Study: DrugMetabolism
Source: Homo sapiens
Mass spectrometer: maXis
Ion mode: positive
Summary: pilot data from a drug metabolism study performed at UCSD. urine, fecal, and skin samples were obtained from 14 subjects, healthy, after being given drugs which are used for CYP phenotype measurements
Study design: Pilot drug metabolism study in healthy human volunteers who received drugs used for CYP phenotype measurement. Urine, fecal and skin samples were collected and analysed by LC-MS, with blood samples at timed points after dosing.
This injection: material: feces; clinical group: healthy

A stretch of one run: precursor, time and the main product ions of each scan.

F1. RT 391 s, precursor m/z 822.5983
{"peakList": [[81.0230, 75], [87.0367, 70], [99.0751, 286], [101.0913, 225], [108.0826, 310], [115.0701, 230], [117.0876, 999], [137.1031, 341], [157.1195, 194], [159.1347, 103], [159.1501, 127], [166.1263, 389], [175.1297, 642], [176.1392, 83], [195.1479, 317], [204.1489, 247], [215.1591, 77], [224.1723, 130], [233.1741, 735], [262.1937, 486], [263.1960, 114], [273.2010, 111], [291.2155, 269], [291.7160, 80], [292.2157, 89], [320.7430, 170], [329.2434, 69], [337.1062, 100], [347.2356, 80], [349.2582, 156], [349.7571, 83], [359.0265, 72], [425.3085, 100], [483.3482, 84], [524.3946, 69], [599.4468, 109]]}

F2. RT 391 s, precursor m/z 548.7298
{"peakList": [[87.0365, 174], [101.0910, 174], [108.0804, 643], [117.0872, 999], [123.0378, 217], [137.1022, 226], [145.0169, 182], [158.9825, 243], [166.1262, 278], [175.1290, 617], [195.1477, 261], [199.9540, 191], [233.1702, 443], [258.0104, 174], [262.2073, 243], [267.2361, 261], [279.2231, 165], [280.2552, 148], [289.1043, 165], [290.2031, 261], [291.1851, 209], [294.1414, 313], [306.1405, 174], [311.0036, 156], [311.1239, 182], [323.1633, 148], [337.1183, 209], [349.1265, 304], [367.2679, 443], [397.9944, 269], [458.9725, 217], [476.8391, 182], [535.5436, 209], [536.9887, 235], [546.0372, 165], [546.4416, 156]]}

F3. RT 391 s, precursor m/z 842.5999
{"peakList": [[99.0746, 742], [101.0904, 571], [115.9619, 770], [117.1420, 770], [127.1073, 514], [262.1371, 514], [315.1327, 628], [350.2437, 571], [360.2531, 457], [365.1404, 713], [366.1425, 514], [394.9753, 514], [408.3483, 485], [418.2701, 457], [456.3048, 628], [475.7148, 457], [531.3817, 514], [561.7706, 542], [563.3885, 999], [564.3781, 713], [621.5017, 656], [637.3238, 656], [711.1349, 628], [717.0348, 999], [726.3964, 599], [749.5206, 542], [796.1211, 685], [800.7235, 742], [801.2177, 885], [826.2077, 628], [839.6717, 856], [840.8864, 542]]}

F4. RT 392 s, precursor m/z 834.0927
{"peakList": [[101.0911, 243], [115.0711, 434], [117.0860, 477], [157.1177, 440], [158.1203, 197], [175.1312, 844], [185.1192, 182], [186.1215, 434], [206.1374, 431], [215.1463, 899], [233.1717, 289], [244.1654, 735], [272.1742, 282], [273.1879, 662], [274.1855, 289], [302.2072, 999], [302.7078, 729], [331.2153, 222], [389.2461, 270], [418.2867, 580], [445.2715, 170], [447.3075, 252], [505.3347, 480], [534.3936, 161], [561.3642, 261], [563.3762, 285], [619.4033, 176], [621.4188, 340], [679.4648, 337], [735.4896, 161], [737.4974, 437], [738.5187, 225], [795.5547, 197], [796.5449, 185], [830.0687, 182], [830.5537, 216]]}

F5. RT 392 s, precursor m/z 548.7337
{"peakList": [[87.0408, 646], [99.0810, 411], [101.0885, 227], [108.0814, 285], [115.0722, 185], [117.0859, 369], [118.0907, 243], [137.1023, 999], [157.1156, 235], [158.1253, 227], [171.0627, 176], [173.0751, 176], [175.1324, 571], [193.0069, 319], [195.1510, 227], [207.1705, 277], [233.1844, 327], [271.6989, 176], [277.2259, 193], [291.2093, 185], [294.2538, 185], [298.3451, 269], [305.0354, 201], [305.1483, 252], [315.1767, 193], [349.2845, 185], [393.9862, 176], [399.8134, 185], [442.9828, 218], [444.0042, 218], [470.7051, 227], [494.1659, 201], [523.2581, 218], [531.4703, 243], [546.3625, 185], [546.4799, 201]]}

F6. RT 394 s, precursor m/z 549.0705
{"peakList": [[81.0638, 170], [87.0401, 202], [108.0814, 521], [115.0709, 330], [117.0848, 202], [124.0823, 213], [133.0859, 287], [137.1029, 234], [166.1246, 425], [175.1330, 999], [192.1405, 244], [193.1443, 181], [215.1667, 202], [216.0705, 351], [216.1624, 191], [243.8831, 213], [253.1921, 244], [257.8942, 234], [278.2477, 170], [289.2099, 308], [305.1382, 191], [321.1445, 170], [336.2166, 266], [337.1065, 584], [355.1830, 223], [361.2339, 298], [365.1464, 266], [378.0837, 244], [382.2881, 234], [403.1938, 372], [470.7025, 234], [489.5102, 223], [493.9787, 234], [500.3490, 202], [520.0644, 191], [546.4846, 191]]}

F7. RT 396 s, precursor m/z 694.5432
{"peakList": [[108.0816, 164], [117.0877, 184], [125.1210, 132], [138.1065, 132], [173.1127, 84], [175.1143, 145], [175.1426, 100], [186.1266, 158], [199.1459, 239], [212.1350, 106], [215.1262, 90], [215.1725, 200], [233.1739, 226], [235.1592, 139], [243.2135, 106], [244.1650, 93], [252.1686, 93], [254.2036, 129], [273.1881, 106], [279.1944, 190], [321.2600, 126], [328.9047, 103], [332.2204, 122], [334.2296, 106], [335.2433, 100], [339.2717, 122], [341.2860, 93], [347.1818, 106], [380.2527, 87], [398.2823, 93], [414.2975, 999], [415.3020, 303], [416.3090, 216], [427.3091, 180], [505.3636, 106], [563.3776, 100]]}

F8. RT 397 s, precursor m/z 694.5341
{"peakList": [[81.0276, 100], [99.0755, 67], [108.0818, 172], [115.0706, 72], [117.0862, 195], [118.0917, 67], [137.1016, 121], [157.1204, 95], [166.1245, 146], [175.1287, 144], [186.1203, 149], [195.1506, 114], [206.1372, 81], [215.1522, 156], [235.1633, 118], [251.1855, 98], [291.2169, 70], [313.1972, 107], [321.2605, 81], [321.8283, 72], [339.2646, 209], [362.9250, 79], [369.2824, 70], [414.3000, 999], [415.3047, 397], [418.8015, 70], [438.7789, 84], [456.3156, 70], [487.3487, 105], [505.3301, 77], [506.3298, 93], [514.3621, 121], [525.2714, 74], [554.8870, 102], [679.4186, 70], [691.4630, 74]]}

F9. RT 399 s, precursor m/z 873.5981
{"peakList": [[115.0873, 97], [117.9569, 60], [159.1326, 53], [159.9733, 87], [175.1310, 97], [186.1183, 117], [227.1927, 77], [240.0980, 80], [302.1963, 157], [337.0756, 94], [343.0695, 110], [345.2053, 57], [347.0731, 70], [369.2494, 107], [389.2902, 94], [533.9924, 67], [553.9064, 84], [560.3807, 53], [563.3713, 67], [583.5682, 70], [621.4210, 53], [630.1310, 60], [687.3312, 53], [772.0079, 97], [780.4708, 53], [808.0067, 67], [819.0747, 87], [861.7863, 53], [870.6785, 67], [870.9736, 63], [871.0884, 67], [871.6365, 80], [872.0462, 57], [873.5972, 999]]}

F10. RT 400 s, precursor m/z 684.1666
{"peakList": [[77.0573, 77], [87.0379, 241], [101.0920, 90], [108.0824, 275], [115.0720, 265], [117.0873, 999], [137.1038, 198], [146.1053, 124], [157.1180, 362], [159.1336, 174], [166.1275, 194], [167.1283, 107], [174.1203, 87], [175.1295, 992], [176.1334, 84], [194.9609, 77], [204.1535, 117], [224.1633, 134], [233.1735, 416], [291.2209, 228], [291.3629, 111], [309.2057, 97], [337.1034, 131], [338.1104, 121], [339.0061, 87], [339.0913, 87], [339.1783, 80], [367.1430, 117], [408.3246, 84], [409.3061, 87], [483.3417, 137], [491.0464, 97], [494.3436, 94], [599.4407, 124], [681.8971, 107], [682.1359, 101]]}

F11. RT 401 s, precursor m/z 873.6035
{"peakList": [[175.1355, 47], [217.1071, 47], [231.0334, 43], [233.1641, 63], [261.2235, 52], [270.8681, 49], [270.9972, 43], [273.1813, 61], [349.2526, 45], [353.0667, 49], [365.1535, 45], [373.1984, 45], [387.1503, 52], [400.9873, 79], [466.0659, 49], [475.9058, 47], [500.9986, 49], [522.9984, 49], [581.0900, 72], [612.6671, 52], [623.2817, 40], [637.6808, 43], [674.7566, 40], [700.0825, 47], [704.7498, 56], [705.3817, 43], [737.5211, 76], [750.4147, 65], [769.2718, 45], [791.8815, 52], [803.9923, 43], [835.0032, 52], [856.0030, 52], [871.1325, 67], [871.6127, 121], [873.5986, 999]]}

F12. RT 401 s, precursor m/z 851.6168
{"peakList": [[79.0633, 92], [99.0747, 245], [101.0886, 241], [108.0803, 219], [115.0712, 500], [117.0883, 447], [137.1057, 175], [157.1242, 182], [166.1254, 321], [175.1307, 880], [176.1321, 187], [195.1439, 117], [200.1261, 102], [204.1508, 668], [224.1720, 129], [233.1736, 999], [234.1733, 87], [262.1958, 557], [271.1882, 100], [273.2119, 190], [291.2192, 348], [291.7141, 177], [292.2212, 117], [320.7358, 124], [329.2394, 95], [349.2571, 224], [367.2625, 114], [387.2836, 119], [407.3015, 275], [425.3167, 185], [459.0346, 97], [483.3422, 129], [494.3590, 129], [541.3908, 139], [657.4854, 131], [658.4870, 122]]}
